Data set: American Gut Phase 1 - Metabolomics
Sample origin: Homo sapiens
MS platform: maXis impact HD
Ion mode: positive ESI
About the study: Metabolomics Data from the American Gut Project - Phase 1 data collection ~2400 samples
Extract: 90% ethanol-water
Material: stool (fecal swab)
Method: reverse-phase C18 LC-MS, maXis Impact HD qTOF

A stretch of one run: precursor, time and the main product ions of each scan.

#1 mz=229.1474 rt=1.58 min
77.0347 = 85; 86.0982 = 664; 102.0516 = 91; 107.9544 = 91; 115.0231 = 77; 116.0696 = 1000
120.0463 = 85; 132.1003 = 191; 163.9463 = 91; 195.9973 = 168; 204.9727 = 105; 210.0749 = 97
210.1240 = 140; 212.1106 = 122

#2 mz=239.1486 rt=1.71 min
86.0973 = 44; 89.0601 = 1000; 90.0608 = 47; 133.0845 = 853; 145.0332 = 47; 164.0924 = 41
166.0900 = 55; 177.1138 = 128; 192.1011 = 51; 203.0945 = 59; 239.1461 = 921

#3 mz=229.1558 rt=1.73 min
86.0978 = 359; 116.0701 = 1000; 117.0757 = 57; 122.0702 = 78; 157.0406 = 64; 183.0685 = 83
185.1035 = 53; 186.0894 = 60; 201.1195 = 53; 209.1227 = 64; 210.1112 = 53; 212.1356 = 67
217.0767 = 62; 229.1537 = 899

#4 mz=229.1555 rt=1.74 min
86.0952 = 426; 116.0702 = 1000; 117.0777 = 102; 160.0871 = 64; 163.9443 = 81; 169.0992 = 53
183.0727 = 53; 193.1392 = 52; 207.0133 = 71; 208.0030 = 59; 210.1128 = 79; 211.0520 = 86
212.1193 = 72; 229.1521 = 888

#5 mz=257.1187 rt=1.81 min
89.0602 = 265; 133.0847 = 189; 177.1114 = 125; 195.1274 = 51; 239.1484 = 1000; 240.1541 = 133
257.1178 = 120

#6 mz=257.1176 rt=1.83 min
89.0608 = 242; 133.0872 = 353; 190.0693 = 85; 193.1145 = 68; 210.0182 = 77; 213.1247 = 64
215.0252 = 87; 225.1115 = 68; 229.1550 = 91; 238.1138 = 134; 239.1497 = 1000; 240.0971 = 81
240.1514 = 242; 257.1165 = 327

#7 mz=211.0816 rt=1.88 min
82.0648 = 54; 83.0611 = 57; 96.0438 = 83; 97.0490 = 52; 139.0407 = 60; 154.0642 = 143
155.0643 = 52; 180.0770 = 47; 187.0429 = 79; 193.0116 = 47; 195.1189 = 55; 196.0584 = 155
206.9489 = 52; 211.0805 = 1000

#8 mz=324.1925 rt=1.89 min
136.0753 = 426; 164.0705 = 778; 182.0799 = 1000; 183.0807 = 81; 293.0479 = 47; 322.1193 = 45

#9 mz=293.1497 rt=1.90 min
84.0430 = 195; 87.0464 = 198; 96.0455 = 240; 101.0576 = 217; 114.0552 = 281; 133.0589 = 172
142.0663 = 115; 168.0664 = 153; 187.1450 = 150; 248.0961 = 144; 263.0965 = 109; 269.1383 = 125
273.1089 = 109; 293.1467 = 1000

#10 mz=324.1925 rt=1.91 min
120.0773 = 48; 126.0899 = 143; 136.0746 = 386; 164.0699 = 656; 165.0730 = 125; 165.8969 = 41
182.0803 = 1000; 183.0855 = 144; 225.1243 = 156; 304.6685 = 43; 322.1642 = 49; 322.6825 = 49
324.1928 = 99

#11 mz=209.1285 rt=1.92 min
118.0735 = 48; 140.0798 = 58; 146.0817 = 54; 149.1121 = 94; 153.1398 = 54; 161.0506 = 74
163.0704 = 54; 165.0523 = 66; 176.0565 = 54; 180.0490 = 52; 184.9574 = 52; 188.1153 = 60
197.1247 = 54; 209.1297 = 1000

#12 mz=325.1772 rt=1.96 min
101.0611 = 151; 125.0699 = 311; 132.0662 = 233; 136.0767 = 538; 164.0701 = 698; 181.0931 = 211
182.0808 = 1000; 193.0869 = 173; 195.0639 = 151; 207.0870 = 223; 225.1216 = 733; 226.1257 = 154
277.1309 = 176; 325.1773 = 714

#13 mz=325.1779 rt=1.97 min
83.0494 = 154; 125.0669 = 357; 144.0664 = 125; 164.0706 = 391; 165.0661 = 161; 181.0957 = 125
182.0785 = 602; 183.0826 = 120; 188.1203 = 117; 225.1182 = 259; 307.0768 = 183; 323.1259 = 132
323.1520 = 215; 325.1761 = 1000

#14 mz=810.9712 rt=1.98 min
126.0528 = 200; 128.0668 = 200; 138.0536 = 377; 168.0675 = 137; 170.0832 = 1000; 171.0864 = 209
182.0437 = 194; 188.0904 = 643; 204.0839 = 369; 421.1446 = 131; 422.1529 = 160; 423.1374 = 140
608.7261 = 194; 619.2391 = 143

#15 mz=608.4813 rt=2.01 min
128.0714 = 251; 138.0547 = 687; 146.0756 = 129; 168.0677 = 438; 170.0807 = 596; 186.0746 = 141
188.0897 = 1000; 200.0539 = 203; 203.0853 = 108; 204.0837 = 117; 283.1276 = 96; 322.1059 = 110
387.1427 = 136; 606.1976 = 100

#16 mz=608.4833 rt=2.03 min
126.0546 = 225; 128.0715 = 458; 129.0779 = 116; 138.0543 = 859; 146.0824 = 203; 168.0672 = 311
170.0808 = 774; 188.0896 = 1000; 200.0552 = 100; 204.0847 = 255; 218.0680 = 379; 405.1507 = 181
421.1412 = 158; 423.1582 = 93

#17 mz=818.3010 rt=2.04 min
126.0562 = 412; 128.0703 = 326; 138.0563 = 560; 168.0640 = 220; 170.0800 = 630; 188.0910 = 1000
204.0873 = 252; 218.0647 = 147; 226.0682 = 405; 443.1268 = 211; 608.2326 = 473; 630.2094 = 283
646.1759 = 147; 648.2168 = 221

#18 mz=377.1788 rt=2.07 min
75.0570 = 119; 116.0692 = 119; 136.0728 = 136; 155.0659 = 126; 169.0777 = 123; 176.0917 = 140
215.0713 = 157; 225.0933 = 150; 249.1019 = 130; 263.1435 = 126; 342.9904 = 126; 359.1260 = 195
375.1620 = 171; 377.1798 = 1000

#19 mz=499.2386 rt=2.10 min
101.0579 = 286; 143.0699 = 1000; 159.1140 = 160; 161.0795 = 178; 185.0807 = 236; 201.1620 = 110
210.0949 = 126; 255.2304 = 118; 279.1420 = 228; 365.1547 = 123; 368.1416 = 136; 422.1438 = 113
484.1660 = 123; 497.2412 = 150

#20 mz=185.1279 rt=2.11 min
83.0872 = 175; 117.9755 = 41; 126.0899 = 525; 127.0832 = 44; 137.0940 = 48; 139.0789 = 44
140.0769 = 67; 144.0958 = 60; 153.0510 = 51; 163.1021 = 48; 166.0819 = 71; 167.0314 = 49
180.0108 = 49; 185.1297 = 1000

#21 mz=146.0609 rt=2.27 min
91.0510 = 64; 118.0640 = 85; 119.0884 = 53; 122.0188 = 105; 123.8979 = 43; 128.0486 = 146
129.0520 = 36; 146.0602 = 1000

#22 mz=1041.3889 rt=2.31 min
126.0534 = 165; 128.0700 = 107; 138.0561 = 223; 150.0559 = 131; 168.0700 = 112; 170.0799 = 409
188.0926 = 1000; 200.0525 = 106; 210.0736 = 211; 218.0635 = 128; 405.1519 = 179; 463.1517 = 107
608.2287 = 283; 650.2394 = 112

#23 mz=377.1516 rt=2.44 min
172.0866 = 213; 198.0654 = 98; 200.0833 = 54; 216.0753 = 106; 243.0878 = 1000; 244.0901 = 114
359.1347 = 53

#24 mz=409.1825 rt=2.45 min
111.0415 = 19; 146.0573 = 30; 178.0590 = 27; 191.0368 = 19; 193.0909 = 21; 200.9911 = 20
248.1513 = 22; 256.9697 = 20; 257.0696 = 21; 334.1531 = 43; 363.0617 = 28; 382.1843 = 23
407.1949 = 126; 409.1842 = 1000

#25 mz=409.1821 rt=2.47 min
349.1816 = 141; 407.1882 = 1000; 409.1831 = 382

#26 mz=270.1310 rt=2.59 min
95.0875 = 77; 109.1024 = 74; 133.0696 = 59; 139.0762 = 64; 156.0052 = 63; 175.1468 = 56
191.1396 = 90; 212.1317 = 63; 223.1651 = 96; 233.1425 = 60; 235.1456 = 107; 235.1707 = 133
253.1122 = 77; 270.1329 = 1000

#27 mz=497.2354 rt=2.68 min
135.0597 = 27; 181.0946 = 39; 224.0977 = 24; 230.0804 = 32; 243.1386 = 24; 255.1535 = 32
257.0706 = 25; 265.1042 = 67; 299.0815 = 32; 437.2256 = 22; 494.2422 = 45; 495.2418 = 72
495.2921 = 34; 497.2345 = 1000

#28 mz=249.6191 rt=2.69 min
135.0480 = 179; 147.0476 = 227; 148.0557 = 286; 161.0630 = 432; 163.0297 = 505; 174.0713 = 185
181.0414 = 201; 183.0785 = 656; 189.0420 = 382; 196.0855 = 166; 205.0914 = 674; 207.0547 = 317
227.1065 = 1000; 233.0702 = 519

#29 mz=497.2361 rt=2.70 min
187.1090 = 44; 437.2385 = 86; 494.2089 = 36; 494.2583 = 32; 495.1849 = 61; 495.2425 = 730
497.2354 = 1000

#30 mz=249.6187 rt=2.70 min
89.0621 = 78; 145.0166 = 86; 155.0260 = 58; 161.0643 = 205; 163.0300 = 188; 174.0704 = 117
181.0383 = 131; 183.0810 = 173; 187.0378 = 62; 189.0421 = 236; 205.0917 = 344; 207.0537 = 585
227.1039 = 1000; 233.0711 = 260

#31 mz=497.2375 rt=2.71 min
437.2367 = 111; 495.2409 = 1000; 497.2396 = 95

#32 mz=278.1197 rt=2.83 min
139.0514 = 305; 159.0495 = 181; 160.0523 = 197; 161.0610 = 156; 205.0917 = 232; 215.0586 = 171
219.0687 = 317; 233.1246 = 270; 236.0505 = 149; 251.0842 = 213; 258.0693 = 184; 259.0966 = 133
259.8751 = 140; 278.1180 = 1000

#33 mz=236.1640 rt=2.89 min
132.0814 = 47; 133.0820 = 60; 134.0973 = 32; 143.0526 = 31; 190.1597 = 696; 191.1616 = 52
211.9426 = 33; 218.1550 = 207; 219.1579 = 58; 231.0548 = 29; 236.1625 = 1000

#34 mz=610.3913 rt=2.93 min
89.0599 = 299; 133.0855 = 316; 177.1119 = 123; 591.3591 = 437; 592.3624 = 116; 608.3849 = 1000
610.3885 = 63

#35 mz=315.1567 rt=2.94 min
89.0606 = 88; 133.0840 = 58; 161.0693 = 33; 163.0279 = 39; 177.1095 = 30; 196.0842 = 36
207.0567 = 50; 218.0999 = 41; 233.0696 = 32; 251.0815 = 66; 271.1298 = 45; 277.0920 = 76
293.1435 = 92; 315.1565 = 1000

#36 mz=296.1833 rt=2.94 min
80.0525 = 79; 89.0608 = 1000; 102.0687 = 311; 111.0733 = 83; 124.0798 = 162; 133.0862 = 643
134.0872 = 122; 146.0936 = 235; 155.1000 = 363; 177.1146 = 539; 199.1252 = 88; 221.1018 = 83
294.1972 = 81; 296.1824 = 153

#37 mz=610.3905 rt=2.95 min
89.0598 = 177; 133.0855 = 205; 177.1117 = 98; 591.3587 = 416; 592.3624 = 114; 608.3853 = 1000
610.3922 = 71

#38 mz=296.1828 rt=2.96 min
80.0547 = 227; 89.0604 = 947; 102.0684 = 464; 124.0814 = 338; 133.0856 = 1000; 155.1010 = 109
177.0957 = 109; 177.1140 = 216; 195.0874 = 140; 211.0647 = 111; 215.1406 = 124; 221.1369 = 171
279.1291 = 127; 296.1858 = 213

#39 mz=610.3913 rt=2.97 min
89.0595 = 266; 133.0851 = 267; 177.1115 = 113; 221.1379 = 43; 591.3583 = 404; 592.3621 = 114
608.3853 = 1000; 610.3926 = 56

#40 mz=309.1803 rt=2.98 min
83.0850 = 212; 126.0912 = 979; 136.0758 = 406; 138.0910 = 491; 152.0711 = 196; 164.0705 = 787
165.0738 = 185; 166.0869 = 357; 182.0805 = 247; 289.1548 = 268; 291.1691 = 1000; 292.1754 = 181
307.1613 = 283; 309.1825 = 729

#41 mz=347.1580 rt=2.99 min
120.0831 = 43; 155.1042 = 24; 164.0786 = 24; 182.0799 = 21; 204.0625 = 123; 205.0642 = 30
222.0740 = 24; 258.0528 = 23; 275.1752 = 22; 299.0373 = 25; 313.1072 = 24; 329.1717 = 33
331.1694 = 24; 347.1573 = 1000

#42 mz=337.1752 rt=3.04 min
89.0615 = 207; 133.0851 = 103; 136.0742 = 102; 138.0892 = 115; 148.0764 = 136; 164.0711 = 204
166.0886 = 111; 177.1092 = 192; 182.0817 = 227; 194.0789 = 141; 231.1507 = 118; 292.1740 = 105
319.1669 = 279; 337.1702 = 1000

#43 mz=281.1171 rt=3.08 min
86.0964 = 204; 107.0520 = 161; 147.0452 = 141; 151.1027 = 147; 161.0607 = 267; 179.1931 = 115
187.0710 = 170; 194.0693 = 124; 206.0932 = 112; 222.1199 = 118; 239.1018 = 236; 263.1092 = 112
279.1013 = 149; 281.1171 = 1000

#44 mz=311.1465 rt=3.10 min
83.0851 = 108; 86.0952 = 61; 126.0899 = 202; 138.0924 = 32; 166.0874 = 134; 168.0981 = 34
195.0958 = 52; 249.1522 = 26; 252.1945 = 31; 291.1694 = 405; 292.1716 = 125; 309.1465 = 55
309.1786 = 169; 311.1472 = 1000

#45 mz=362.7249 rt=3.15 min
80.0552 = 125; 87.0451 = 75; 89.0604 = 1000; 102.0674 = 218; 124.0788 = 139; 131.0693 = 65
133.0859 = 994; 146.0934 = 61; 155.1000 = 257; 168.1067 = 63; 175.0977 = 70; 177.1129 = 493
199.1244 = 87; 221.1365 = 70

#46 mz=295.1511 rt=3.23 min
116.9667 = 30; 181.0665 = 32; 207.0836 = 43; 210.0668 = 32; 225.0886 = 44; 233.1526 = 122
234.0646 = 31; 234.1623 = 38; 249.0918 = 50; 267.1029 = 103; 268.1096 = 45; 277.0881 = 38
277.1458 = 38; 295.1520 = 1000

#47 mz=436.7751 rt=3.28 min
80.0549 = 94; 87.0452 = 89; 89.0593 = 1000; 133.0849 = 939; 146.0933 = 72; 155.0995 = 172
177.1117 = 722; 199.1257 = 293; 221.1389 = 349; 243.1523 = 226; 265.1642 = 116; 428.2621 = 169
428.7658 = 98; 435.2214 = 126

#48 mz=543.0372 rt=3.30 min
265.0035 = 105; 266.0107 = 405; 267.0041 = 84; 268.0083 = 164; 293.9878 = 361; 295.9859 = 137
310.9881 = 78; 311.9987 = 372; 313.9941 = 136; 355.9708 = 1000; 356.9760 = 260; 357.9695 = 434
358.9717 = 104; 543.0378 = 173

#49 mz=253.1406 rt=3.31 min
84.0799 = 15; 86.0987 = 20; 106.0748 = 15; 120.0814 = 15; 163.0307 = 16; 168.1180 = 13
175.1121 = 14; 176.1080 = 13; 204.0158 = 12; 214.9990 = 14; 229.0954 = 15; 243.1251 = 17
251.1247 = 50; 253.1400 = 1000

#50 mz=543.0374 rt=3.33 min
191.9529 = 70; 265.0027 = 137; 266.0102 = 338; 268.0081 = 144; 276.0062 = 101; 293.9873 = 274
295.9844 = 133; 311.9982 = 302; 313.9955 = 133; 355.9704 = 1000; 356.9753 = 282; 357.9683 = 478
358.9742 = 108; 543.0369 = 342

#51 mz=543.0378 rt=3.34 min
265.0028 = 140; 266.0109 = 320; 267.0059 = 91; 268.0088 = 134; 276.0047 = 71; 293.9876 = 287
295.9855 = 140; 311.9976 = 261; 313.9966 = 115; 355.9700 = 1000; 356.9753 = 304; 357.9683 = 509
358.9729 = 117; 543.0364 = 310

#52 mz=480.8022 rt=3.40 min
89.0596 = 90; 133.0853 = 103; 251.1249 = 1000; 252.1296 = 141; 253.1334 = 43

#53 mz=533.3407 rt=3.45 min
87.0449 = 227; 89.0605 = 807; 133.0869 = 665; 177.1135 = 535; 193.0478 = 213; 221.1380 = 338
303.1735 = 184; 321.1805 = 226; 516.3181 = 217; 524.8243 = 1000; 525.3272 = 443; 527.3033 = 531
527.8052 = 206; 533.3399 = 357

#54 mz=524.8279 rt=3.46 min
89.0600 = 616; 133.0854 = 842; 134.0900 = 128; 168.1019 = 274; 177.1127 = 483; 196.0975 = 206
199.1261 = 152; 221.1382 = 470; 243.1518 = 147; 265.1651 = 114; 303.1709 = 296; 321.1793 = 1000
322.1800 = 117; 524.8255 = 183

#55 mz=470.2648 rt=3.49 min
126.0930 = 46; 166.0867 = 81; 180.0994 = 52; 211.1195 = 41; 212.1297 = 35; 270.1347 = 31
271.1469 = 30; 285.1571 = 62; 286.1620 = 42; 344.1735 = 112; 345.1807 = 616; 346.1806 = 116
467.3056 = 32; 470.2638 = 1000

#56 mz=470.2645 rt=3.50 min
126.0916 = 52; 166.0849 = 57; 178.0871 = 57; 180.1012 = 67; 194.0819 = 39; 211.1206 = 38
271.1395 = 51; 272.1484 = 38; 275.1062 = 39; 285.1579 = 74; 344.1687 = 78; 345.1801 = 794
346.1872 = 137; 470.2653 = 1000

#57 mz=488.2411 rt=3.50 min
126.0899 = 53; 213.1051 = 52; 225.1022 = 51; 226.1044 = 48; 271.1107 = 73; 273.1236 = 59
286.1067 = 55; 345.1446 = 1000; 346.1460 = 235; 349.1375 = 73; 470.2279 = 126; 485.3107 = 127
486.2984 = 64; 488.2388 = 681

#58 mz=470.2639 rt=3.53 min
126.0878 = 53; 160.0791 = 32; 166.0848 = 40; 180.0999 = 50; 198.1162 = 36; 271.1400 = 33
285.1567 = 68; 286.1590 = 47; 303.1729 = 43; 344.1732 = 173; 345.1802 = 524; 346.1840 = 139
468.2477 = 73; 470.2637 = 1000

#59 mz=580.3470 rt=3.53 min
89.0597 = 672; 133.0848 = 1000; 177.1107 = 485; 193.0484 = 335; 221.1362 = 130; 317.7003 = 142
560.3286 = 105; 563.2718 = 264; 568.8549 = 508; 569.3569 = 371; 571.3314 = 388; 577.3696 = 363
577.8664 = 168; 578.3679 = 131

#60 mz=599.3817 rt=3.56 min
89.0601 = 527; 133.0866 = 1000; 177.1140 = 287; 188.1014 = 89; 221.1365 = 92; 254.1398 = 82
276.1553 = 115; 317.7027 = 90; 582.3508 = 120; 590.8719 = 569; 591.3688 = 487; 593.3510 = 249
593.8488 = 98; 599.3771 = 568

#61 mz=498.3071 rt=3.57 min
184.0760 = 165; 229.1228 = 117; 325.1785 = 124; 343.1894 = 176; 385.2041 = 116; 398.3427 = 814
399.3476 = 205; 416.3521 = 697; 427.2503 = 176; 445.2583 = 1000; 446.2629 = 369; 463.2680 = 403
481.2800 = 221; 496.3057 = 189

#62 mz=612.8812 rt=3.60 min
89.0596 = 344; 133.0866 = 521; 221.1372 = 234; 285.1552 = 181; 301.1534 = 203; 339.1790 = 231
343.1635 = 235; 344.1747 = 363; 345.1743 = 212; 468.2495 = 934; 469.2520 = 361; 593.3345 = 364
594.3389 = 301; 611.3443 = 1000

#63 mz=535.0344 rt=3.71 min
142.0691 = 78; 183.9512 = 174; 188.0733 = 336; 201.9632 = 188; 278.9915 = 111; 293.9598 = 83
294.9411 = 65; 301.9848 = 132; 302.9879 = 763; 303.9902 = 123; 319.9890 = 131; 348.9752 = 403
349.9745 = 66; 535.0363 = 1000

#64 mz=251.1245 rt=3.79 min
113.0644 = 72; 117.0740 = 83; 119.0855 = 110; 120.0795 = 112; 132.0938 = 69; 135.0814 = 150
155.0844 = 65; 167.1390 = 69; 174.0671 = 72; 179.0694 = 78; 229.0439 = 72; 234.1815 = 204
235.1905 = 98; 251.1242 = 1000

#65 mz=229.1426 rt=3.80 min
81.0677 = 100; 83.0856 = 80; 93.0730 = 97; 105.0719 = 83; 137.0973 = 80; 147.1156 = 80
175.1116 = 154; 181.9449 = 174; 183.1394 = 157; 185.0614 = 154; 206.9698 = 111; 211.1270 = 114
217.0111 = 80; 229.1465 = 1000

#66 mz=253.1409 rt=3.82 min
107.0800 = 73; 117.9409 = 83; 121.1002 = 80; 136.0825 = 63; 143.1222 = 101; 163.1414 = 80
164.1497 = 70; 181.0945 = 73; 220.0971 = 80; 221.1581 = 68; 231.1005 = 68; 243.1096 = 65
251.1704 = 93; 253.1399 = 1000

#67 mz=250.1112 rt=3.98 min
134.0439 = 119; 154.1317 = 54; 182.0496 = 1000; 183.0519 = 70; 184.0461 = 62; 194.0502 = 66
231.1480 = 41; 237.1213 = 40; 250.1122 = 646

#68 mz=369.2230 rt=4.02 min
107.0872 = 57; 154.0922 = 39; 157.0971 = 40; 170.1151 = 53; 185.1093 = 37; 207.1412 = 35
261.1050 = 36; 263.1275 = 37; 317.1939 = 35; 323.1092 = 37; 329.1947 = 37; 330.1859 = 36
367.2086 = 74; 369.2250 = 1000

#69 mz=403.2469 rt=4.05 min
260.1272 = 108; 277.2209 = 110; 281.1819 = 113; 321.2193 = 117; 325.2137 = 122; 339.2339 = 286
349.2168 = 264; 350.2203 = 175; 367.2277 = 936; 385.2351 = 869; 386.2384 = 126; 387.2482 = 157
401.2162 = 114; 403.2508 = 1000

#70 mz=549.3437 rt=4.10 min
225.1391 = 59; 226.1445 = 41; 227.1497 = 47; 241.1700 = 33; 299.1748 = 524; 300.1820 = 796
301.1883 = 177; 424.2616 = 74; 425.2654 = 188; 426.2766 = 64; 547.3368 = 60; 549.3439 = 1000

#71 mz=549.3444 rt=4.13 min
225.1394 = 80; 226.1470 = 75; 271.1449 = 88; 285.1567 = 78; 299.1755 = 628; 300.1826 = 1000
301.1869 = 389; 302.1923 = 105; 424.2619 = 145; 425.2684 = 203; 426.2759 = 233; 427.2749 = 77
547.3597 = 85; 549.3438 = 939

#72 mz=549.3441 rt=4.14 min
225.1402 = 105; 226.1489 = 54; 227.1599 = 89; 271.1413 = 55; 293.1729 = 52; 299.1750 = 804
300.1832 = 1000; 301.1887 = 642; 302.1944 = 90; 424.2590 = 143; 425.2702 = 145; 426.2750 = 521
427.2823 = 141; 549.3439 = 922

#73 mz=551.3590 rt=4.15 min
225.1387 = 52; 241.1687 = 65; 271.1417 = 53; 272.1505 = 46; 299.1755 = 486; 300.1827 = 743
301.1893 = 397; 302.1928 = 145; 424.2570 = 152; 425.2658 = 112; 426.2771 = 378; 427.2786 = 92
549.3419 = 1000; 551.3590 = 942

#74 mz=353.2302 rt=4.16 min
135.1169 = 91; 147.0801 = 82; 161.0903 = 85; 173.0924 = 129; 175.1331 = 73; 209.1325 = 63
221.0476 = 112; 261.1282 = 64; 277.2193 = 66; 305.1226 = 80; 335.1797 = 64; 351.2133 = 110
351.2371 = 110; 353.2289 = 1000

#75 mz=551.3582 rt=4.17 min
225.1396 = 77; 227.1540 = 125; 241.1699 = 69; 286.1722 = 48; 299.1754 = 453; 300.1816 = 1000
301.1905 = 509; 302.1945 = 171; 424.2624 = 147; 425.2675 = 182; 426.2763 = 570; 427.2784 = 185
549.3449 = 974; 551.3577 = 928

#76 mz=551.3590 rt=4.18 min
225.1381 = 46; 241.1671 = 79; 271.1451 = 63; 299.1759 = 500; 300.1828 = 942; 301.1875 = 394
302.1933 = 136; 424.2570 = 126; 425.2695 = 136; 426.2758 = 325; 427.2755 = 191; 549.2162 = 43
549.3459 = 1000; 551.3577 = 607

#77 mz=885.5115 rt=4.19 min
81.0332 = 53; 219.1385 = 47; 343.1629 = 270; 466.2347 = 47; 510.2609 = 118; 517.3282 = 63
634.3701 = 57; 635.3405 = 223; 636.3521 = 158; 759.4031 = 47; 760.4313 = 277; 761.4276 = 112
883.4955 = 187; 885.5144 = 1000

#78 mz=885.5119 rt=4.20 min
149.1006 = 35; 343.1654 = 202; 344.1698 = 63; 508.2385 = 34; 509.2504 = 53; 510.2496 = 62
561.3062 = 34; 635.3434 = 237; 636.3491 = 175; 760.4287 = 308; 761.4287 = 161; 762.4337 = 56
883.4929 = 168; 885.5121 = 1000

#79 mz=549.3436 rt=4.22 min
225.1395 = 53; 226.1401 = 43; 227.1541 = 54; 241.1667 = 76; 271.1450 = 59; 299.1758 = 617
300.1823 = 736; 301.1898 = 282; 302.1962 = 57; 424.2575 = 84; 425.2650 = 163; 426.2768 = 239
547.3583 = 108; 549.3451 = 1000

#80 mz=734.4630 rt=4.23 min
295.2057 = 105; 313.2155 = 251; 314.2199 = 55; 341.2103 = 236; 342.2144 = 65; 359.2218 = 1000
360.2251 = 273; 381.2031 = 187

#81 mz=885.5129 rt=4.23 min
343.1645 = 325; 344.1679 = 56; 509.2555 = 58; 510.2603 = 128; 633.3269 = 80; 635.3432 = 326
636.3441 = 101; 637.3586 = 48; 759.4177 = 58; 760.4296 = 285; 761.4297 = 126; 762.4343 = 48
883.4940 = 158; 885.5121 = 1000

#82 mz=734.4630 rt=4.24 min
295.2056 = 81; 313.2162 = 241; 314.2204 = 56; 341.2108 = 237; 342.2154 = 47; 359.2216 = 1000
360.2245 = 243; 381.2035 = 184

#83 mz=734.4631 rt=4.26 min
295.2051 = 76; 313.2162 = 244; 314.2200 = 47; 341.2113 = 239; 342.2142 = 44; 359.2218 = 1000
360.2253 = 251; 381.2034 = 208

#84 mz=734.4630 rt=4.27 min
295.2056 = 97; 313.2154 = 245; 314.2204 = 48; 341.2118 = 232; 342.2144 = 57; 359.2210 = 1000
360.2244 = 222; 381.2023 = 210

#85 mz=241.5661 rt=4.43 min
80.9699 = 235; 119.0487 = 235; 142.0673 = 982; 157.0559 = 206; 161.1335 = 282; 174.0743 = 306
188.0736 = 235; 189.9250 = 241; 190.0320 = 1000; 191.0330 = 206; 207.0561 = 200; 211.0891 = 282
223.1717 = 394; 227.1222 = 229

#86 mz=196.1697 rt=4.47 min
80.0582 = 49; 81.0696 = 111; 84.0424 = 60; 85.0640 = 49; 89.0644 = 118; 97.0664 = 60
105.0710 = 98; 148.0648 = 55; 154.9946 = 43; 161.1325 = 70; 168.1768 = 66; 179.1397 = 49
194.0775 = 56; 196.1678 = 1000

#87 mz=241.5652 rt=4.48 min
101.0059 = 250; 119.0153 = 220; 142.0313 = 201; 142.0682 = 726; 143.0685 = 89; 154.0351 = 114
178.0265 = 91; 187.8176 = 114; 188.0726 = 564; 190.0324 = 1000; 191.0326 = 100; 212.1035 = 89
224.0267 = 102; 226.1081 = 172

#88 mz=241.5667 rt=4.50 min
100.0736 = 115; 101.0048 = 277; 138.0922 = 220; 142.0697 = 625; 143.0742 = 307; 154.0274 = 118
154.0564 = 122; 163.0282 = 115; 186.0826 = 115; 188.0756 = 591; 190.0328 = 1000; 191.0403 = 149
226.8406 = 132; 239.1008 = 159

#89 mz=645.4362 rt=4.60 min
121.0654 = 172; 135.0806 = 94; 147.0775 = 90; 161.1339 = 99; 173.0965 = 152; 227.1427 = 123
283.1861 = 454; 321.2201 = 241; 367.2247 = 1000; 368.2306 = 348; 371.2624 = 124; 385.2372 = 893
386.2373 = 206; 388.2883 = 283

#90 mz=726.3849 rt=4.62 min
297.2225 = 179; 299.2383 = 155; 309.1248 = 140; 315.2347 = 156; 343.2256 = 243; 344.2333 = 180
345.2415 = 274; 361.2370 = 252; 363.2524 = 654; 364.2545 = 174; 416.1978 = 228; 541.2818 = 270
601.2963 = 149; 726.3853 = 1000

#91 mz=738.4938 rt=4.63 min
279.2097 = 50; 297.2205 = 248; 298.2240 = 72; 315.2317 = 246; 316.2345 = 58; 343.2263 = 507
344.2303 = 136; 345.2406 = 68; 361.2369 = 1000; 362.2412 = 254; 363.2498 = 126; 378.2640 = 155
383.2193 = 171; 401.2299 = 90
